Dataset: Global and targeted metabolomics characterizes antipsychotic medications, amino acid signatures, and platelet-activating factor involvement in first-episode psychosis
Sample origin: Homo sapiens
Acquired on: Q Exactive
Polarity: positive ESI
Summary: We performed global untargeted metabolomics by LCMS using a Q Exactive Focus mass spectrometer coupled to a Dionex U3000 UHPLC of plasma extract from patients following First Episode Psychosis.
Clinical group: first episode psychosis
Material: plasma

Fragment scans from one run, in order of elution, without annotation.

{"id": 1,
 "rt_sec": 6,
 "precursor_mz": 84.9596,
 "masses": [56.9651,71.9520,84.9599],
 "heights": [100,15,22]}

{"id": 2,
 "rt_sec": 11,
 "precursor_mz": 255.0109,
 "masses": [55.9348,56.9651,57.0702,72.9372,73.9914,83.0854,213.9225,231.9324,231.9945,250.0057],
 "heights": [29,100,5,5,9,3,5,5,32,34]}

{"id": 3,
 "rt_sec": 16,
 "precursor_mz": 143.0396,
 "masses": [55.9347,56.9426,56.9651,57.9352,72.9372,84.9597,90.9477,97.0076,113.9637,131.9743],
 "heights": [100,51,38,21,98,46,35,20,37,22]}

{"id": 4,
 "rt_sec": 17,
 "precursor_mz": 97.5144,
 "masses": [55.9348,56.9426,56.9651,72.9371,87.0039,90.9479],
 "heights": [100,7,52,68,5,23]}

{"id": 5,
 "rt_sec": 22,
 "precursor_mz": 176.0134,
 "masses": [53.0026,55.9348,56.9651,57.0702,72.9372,90.9479,97.0078,125.0026,128.9506,146.9615],
 "heights": [11,100,80,57,25,15,23,13,13,19]}

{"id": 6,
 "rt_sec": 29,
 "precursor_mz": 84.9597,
 "masses": [56.9651,71.9519,84.9598],
 "heights": [100,14,27]}

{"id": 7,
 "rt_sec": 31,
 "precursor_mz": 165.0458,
 "masses": [50.0155,53.0027,55.9348,56.9651,57.0703,63.9425,65.9393,74.9754,118.9630,141.9792],
 "heights": [6,15,23,100,56,4,5,4,7,11]}

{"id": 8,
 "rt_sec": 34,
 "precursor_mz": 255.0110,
 "masses": [51.0234,55.9347,56.9651,57.0701,72.9371,73.9914,95.0492,213.9226,231.9954,250.0056],
 "heights": [5,30,100,4,9,9,4,4,30,33]}

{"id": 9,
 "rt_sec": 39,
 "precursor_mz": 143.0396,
 "masses": [55.9347,56.9425,56.9651,57.9351,72.9372,84.9597,90.9477,97.0076,113.9638,131.9743],
 "heights": [100,39,44,19,87,50,33,23,43,23]}

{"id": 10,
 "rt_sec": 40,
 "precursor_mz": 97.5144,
 "masses": [55.9348,56.9425,56.9651,68.9658,72.9371,90.0372,90.9478],
 "heights": [100,5,77,3,73,3,28]}

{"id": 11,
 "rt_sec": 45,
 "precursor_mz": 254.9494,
 "masses": [51.0233,55.0547,55.9347,56.9652,72.9371,73.9915,213.9233,231.9955,250.0056],
 "heights": [4,5,20,100,11,5,4,37,32]}

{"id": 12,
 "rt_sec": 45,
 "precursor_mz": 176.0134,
 "masses": [55.9348,56.9651,57.0702,72.9373,90.9477,97.0076,125.0024,128.9508,135.9456,146.9616],
 "heights": [100,82,61,25,15,23,13,16,10,18]}

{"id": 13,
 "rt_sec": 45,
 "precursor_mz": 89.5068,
 "masses": [55.9347,56.9651,57.9352,60.9579,72.9373],
 "heights": [31,100,5,3,20]}

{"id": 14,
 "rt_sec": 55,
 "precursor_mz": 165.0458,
 "masses": [50.0155,51.0233,53.0024,55.9347,56.9652,57.0702,65.9391,72.9370,116.9660,141.9787],
 "heights": [13,5,8,8,100,52,4,4,5,7]}

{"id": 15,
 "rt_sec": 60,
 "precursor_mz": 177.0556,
 "masses": [55.9347,56.9651,57.0702,71.9294,72.9371,90.9476,97.0074,125.0029,128.9511,146.9614],
 "heights": [97,100,54,9,23,13,16,9,16,14]}

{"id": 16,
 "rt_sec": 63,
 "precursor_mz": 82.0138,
 "masses": [56.9651,58.9981,60.9581,71.0291,77.0084],
 "heights": [100,29,3,17,16]}

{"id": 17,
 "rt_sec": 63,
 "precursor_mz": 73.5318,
 "masses": [55.0545,58.9981,59.5214,59.9989,60.0218,60.9956,64.9548,68.5266,71.0292],
 "heights": [8,100,41,14,4,8,3,19,34]}

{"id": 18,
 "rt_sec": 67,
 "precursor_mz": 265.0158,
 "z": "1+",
 "masses": [56.9651,74.9310,80.9478,82.9450,84.9596,162.9931,190.9888,218.9843,219.9850,251.7331],
 "heights": [100,8,56,73,32,12,11,50,11,7]}

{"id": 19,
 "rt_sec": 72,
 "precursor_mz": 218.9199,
 "masses": [80.9482,82.9449,90.9765,91.8653],
 "heights": [3,100,24,3]}

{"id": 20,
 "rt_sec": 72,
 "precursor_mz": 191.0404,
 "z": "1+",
 "masses": [62.9820,63.0863,122.9246,173.0300,187.1976,191.0403],
 "heights": [9,2,5,13,2,100]}

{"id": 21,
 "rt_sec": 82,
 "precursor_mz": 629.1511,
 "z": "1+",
 "masses": [62.9820,132.0033,315.0801,337.0616,338.0661,629.1515],
 "heights": [4,4,14,100,8,16]}

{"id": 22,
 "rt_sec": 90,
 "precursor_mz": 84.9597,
 "masses": [53.0026,56.0498,56.9651,71.9519,84.9596],
 "heights": [5,5,100,6,17]}

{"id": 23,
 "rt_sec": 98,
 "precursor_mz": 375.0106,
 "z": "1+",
 "masses": [56.9651,243.0036,261.0142,375.0103],
 "heights": [100,17,20,14]}

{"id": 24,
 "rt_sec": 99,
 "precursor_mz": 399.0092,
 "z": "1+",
 "masses": [56.9651,84.9596,134.9966,161.0122,169.0357,243.0038,261.0146,311.0311,399.0097],
 "heights": [100,3,3,11,3,11,16,3,13]}

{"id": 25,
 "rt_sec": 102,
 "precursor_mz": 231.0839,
 "masses": [55.9347,56.9651,84.0444,84.0808,84.9597,158.0125,162.0342,185.1288,204.0183,231.0840],
 "heights": [7,84,4,8,3,8,3,3,9,100]}

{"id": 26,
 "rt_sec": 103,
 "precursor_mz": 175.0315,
 "masses": [50.0155,55.9347,56.9651,57.0702,58.0655,70.0653,84.0444,84.9597,97.0076,125.0028],
 "heights": [3,12,100,4,4,13,3,13,30,8]}

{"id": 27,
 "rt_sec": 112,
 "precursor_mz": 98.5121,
 "masses": [55.9347,56.9651,57.9351,72.9371],
 "heights": [24,100,10,24]}

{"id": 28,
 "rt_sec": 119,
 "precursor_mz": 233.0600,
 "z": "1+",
 "masses": [56.9651,78.9972,84.9596,97.0077,123.0233,139.0183,147.0231,165.0339,191.0497,233.0596],
 "heights": [41,8,5,75,100,10,10,49,25,10]}

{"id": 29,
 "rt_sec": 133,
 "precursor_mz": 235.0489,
 "masses": [56.9651,91.9235,129.1470,207.0538,235.0506],
 "heights": [100,8,6,21,6]}

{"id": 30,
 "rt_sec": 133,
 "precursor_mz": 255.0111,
 "masses": [51.0233,55.9348,56.9651,57.0702,73.9913,95.0493,158.0272,213.9225,231.9949,250.0057],
 "heights": [12,14,100,4,10,4,3,3,35,37]}

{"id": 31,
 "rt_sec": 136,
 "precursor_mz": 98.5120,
 "masses": [55.9348,56.9651,57.9351,72.9373,79.9951,90.9478],
 "heights": [42,100,26,44,6,13]}

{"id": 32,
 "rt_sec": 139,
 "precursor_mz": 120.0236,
 "masses": [56.9651,78.9970,91.0538,97.0077,120.0235],
 "heights": [23,9,7,100,39]}

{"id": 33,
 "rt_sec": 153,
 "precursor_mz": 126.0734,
 "masses": [56.9651,71.9519,84.9597,93.0367,102.9703,120.9809],
 "heights": [100,13,73,7,25,13]}

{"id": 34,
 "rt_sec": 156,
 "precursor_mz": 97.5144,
 "masses": [55.9347,56.9426,56.9651,71.9407,72.9371,90.9476],
 "heights": [76,4,100,3,52,20]}

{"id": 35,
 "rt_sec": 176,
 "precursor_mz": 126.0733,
 "masses": [56.9651,71.9519,84.9597,93.0367,102.9703,120.9808],
 "heights": [100,12,75,9,25,12]}

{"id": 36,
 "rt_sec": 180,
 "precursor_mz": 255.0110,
 "masses": [51.0233,55.9346,56.9651,57.0702,72.9371,73.9914,213.9853,231.9951,250.0057],
 "heights": [4,13,100,6,3,5,4,31,36]}

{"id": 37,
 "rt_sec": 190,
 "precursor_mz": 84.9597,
 "masses": [56.9651,71.9519,84.9598],
 "heights": [100,17,19]}

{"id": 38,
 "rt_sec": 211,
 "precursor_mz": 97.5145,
 "masses": [55.0546,55.9347,56.9426,56.9651,72.9372,90.9477],
 "heights": [3,67,3,100,49,17]}

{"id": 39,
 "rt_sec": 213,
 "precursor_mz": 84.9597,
 "masses": [56.9651,71.9522,84.9597],
 "heights": [100,13,25]}

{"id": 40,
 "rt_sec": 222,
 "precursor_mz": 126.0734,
 "masses": [56.9651,71.9520,84.9597,93.0367,102.9703,120.9809],
 "heights": [100,11,72,9,23,10]}

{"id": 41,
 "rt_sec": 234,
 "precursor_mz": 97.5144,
 "masses": [55.9348,56.9651,72.9372,90.9477],
 "heights": [55,100,37,14]}

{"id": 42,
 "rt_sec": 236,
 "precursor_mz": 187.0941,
 "masses": [50.0156,55.9348,56.9425,56.9651,57.0702,72.9372,90.9476,163.9400,181.9512,187.0940],
 "heights": [7,100,13,48,45,34,20,16,7,34]}

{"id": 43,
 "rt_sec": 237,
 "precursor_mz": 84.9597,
 "masses": [56.9651,71.9519,84.9596],
 "heights": [100,13,19]}

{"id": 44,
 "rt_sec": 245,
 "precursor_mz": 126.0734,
 "masses": [56.9651,71.9519,84.9597,93.0366,102.9703,120.9809],
 "heights": [100,13,76,12,21,12]}

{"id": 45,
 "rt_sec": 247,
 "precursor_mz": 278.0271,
 "masses": [51.0232,56.9652,115.1479,115.8603,120.0808,127.9356,151.0831,231.9948,236.0716,250.0052],
 "heights": [4,100,5,5,4,5,6,29,25,42]}

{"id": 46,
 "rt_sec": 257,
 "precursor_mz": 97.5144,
 "masses": [55.9347,56.9651,72.9371,90.9476],
 "heights": [56,100,37,14]}

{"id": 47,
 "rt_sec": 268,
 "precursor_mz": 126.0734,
 "masses": [56.9651,71.9520,84.9597,93.0367,102.9703,120.9809],
 "heights": [100,13,75,13,22,11]}

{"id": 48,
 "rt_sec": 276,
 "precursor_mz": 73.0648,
 "masses": [55.0546],
 "heights": [100]}

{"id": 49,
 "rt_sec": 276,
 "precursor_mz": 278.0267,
 "masses": [55.9347,56.9651,73.9914,74.9754,231.9951,236.0715,237.0743,250.0058,255.0112,273.0214],
 "heights": [8,100,5,4,42,25,6,45,12,6]}

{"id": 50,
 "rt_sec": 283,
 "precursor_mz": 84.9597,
 "masses": [56.9651,71.9520,84.9596],
 "heights": [100,11,15]}

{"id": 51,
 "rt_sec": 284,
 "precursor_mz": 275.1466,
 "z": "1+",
 "masses": [56.9651,61.0399,145.0805,219.8784,224.9466,275.1466],
 "heights": [10,4,4,5,5,100]}

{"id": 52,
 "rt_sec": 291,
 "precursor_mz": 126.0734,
 "masses": [56.9651,71.9519,84.9597,93.0367,102.9703,120.9808],
 "heights": [100,13,78,19,25,10]}

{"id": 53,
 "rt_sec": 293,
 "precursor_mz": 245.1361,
 "masses": [56.9652,74.9392,85.0285,138.0668,151.8195,152.8453,185.0815,187.1468,245.1360],
 "heights": [15,7,100,7,6,7,16,7,88]}

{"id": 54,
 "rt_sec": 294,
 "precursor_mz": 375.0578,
 "masses": [56.9651,91.9248,127.0156,148.9978,168.1214,311.0013,375.0580],
 "heights": [32,4,26,4,3,9,100]}

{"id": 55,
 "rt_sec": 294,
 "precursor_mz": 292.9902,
 "masses": [55.9348,56.9651,132.0656,160.0602,196.0281,198.0434,224.0232,270.9821,287.9850,289.8661],
 "heights": [7,100,7,10,11,18,11,6,29,6]}

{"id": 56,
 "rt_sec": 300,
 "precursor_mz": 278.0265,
 "masses": [55.9347,56.9651,73.9912,231.9950,236.0711,250.0056,255.0136,273.0212],
 "heights": [4,100,6,35,13,33,11,4]}

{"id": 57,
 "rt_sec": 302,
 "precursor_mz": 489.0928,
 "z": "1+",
 "masses": [62.9820,421.1060,422.1081,489.0938],
 "heights": [11,100,15,11]}

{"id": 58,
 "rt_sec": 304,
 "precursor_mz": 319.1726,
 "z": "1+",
 "masses": [55.4489,55.7910,56.9651,71.8587,79.0298,89.1833,92.3660,182.2745,304.5190,319.1722],
 "heights": [5,5,43,5,5,5,6,6,6,100]}

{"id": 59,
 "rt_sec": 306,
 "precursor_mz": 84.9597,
 "masses": [56.9651,71.9519,84.9598],
 "heights": [100,11,20]}

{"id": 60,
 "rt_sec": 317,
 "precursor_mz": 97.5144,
 "masses": [55.9348,56.9651,72.9372,90.9477],
 "heights": [27,100,15,8]}
